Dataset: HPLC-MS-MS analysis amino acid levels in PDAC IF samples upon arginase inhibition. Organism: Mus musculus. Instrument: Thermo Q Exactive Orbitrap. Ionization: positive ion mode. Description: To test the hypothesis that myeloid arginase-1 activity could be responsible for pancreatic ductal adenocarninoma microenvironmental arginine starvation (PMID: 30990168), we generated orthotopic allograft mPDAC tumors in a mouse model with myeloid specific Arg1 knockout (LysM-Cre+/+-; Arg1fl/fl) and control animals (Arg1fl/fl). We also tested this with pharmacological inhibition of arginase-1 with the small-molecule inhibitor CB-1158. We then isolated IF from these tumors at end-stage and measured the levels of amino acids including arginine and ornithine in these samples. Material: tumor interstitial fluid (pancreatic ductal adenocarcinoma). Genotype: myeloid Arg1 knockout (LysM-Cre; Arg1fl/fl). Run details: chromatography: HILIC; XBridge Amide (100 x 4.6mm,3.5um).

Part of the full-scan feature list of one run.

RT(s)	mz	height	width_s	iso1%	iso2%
241	414.2869	1.0e5	7	-	-
241	201.1231	8.5e4	10	-	-
241	401.1585	8.3e4	10	-	-
241	419.2185	8.1e4	6	-	-
241	457.1248	7.3e4	7	-	-
241	303.1327	7.1e4	6	-	-
241	319.1067	6.2e4	6	-	-
241	428.2842	5.6e4	7	-	-
241	205.0639	4.8e4	9	-	-
241	279.2042	4.2e4	7	-	-
242	401.2284	2.5e5	7	-	-
242	398.2894	1.9e5	8	-	-
242	91.0533	1.8e5	7	-	-
242	458.3128	1.6e5	7	59	-
242	480.3264	1.4e5	7	53	-
242	299.1386	1.4e5	6	-	-
242	436.3002	1.3e5	7	-	-
242	301.1174	1.2e5	6	-	-
242	317.0906	1.2e5	6	-	-
242	488.3421	1.2e5	7	-	-
242	340.3930	9.6e4	7	-	-
242	328.3570	6.5e4	6	-	-
242	185.1281	6.3e4	4	-	-
242	319.2262	6.3e4	11	-	-
242	320.2062	6.0e4	8	-	-
242	295.2262	5.5e4	8	-	-
242	226.1799	4.7e4	7	-	-
242	325.2160	4.5e4	8	-	-
244	431.1770	1.0e6	13	19	-
244	270.3152	5.9e5	7	17	-
244	429.2915	3.1e5	6	-	-
244	407.2788	2.3e5	7	-	-
244	451.3048	2.3e5	7	41	-
244	312.3617	1.8e5	7	-	-
244	334.3095	1.7e5	7	-	-
244	473.3179	1.6e5	7	-	-
244	330.2635	1.6e5	10	-	-
244	401.1925	1.6e5	8	-	-
244	466.3725	1.5e5	7	-	-
244	394.2583	1.4e5	7	-	-
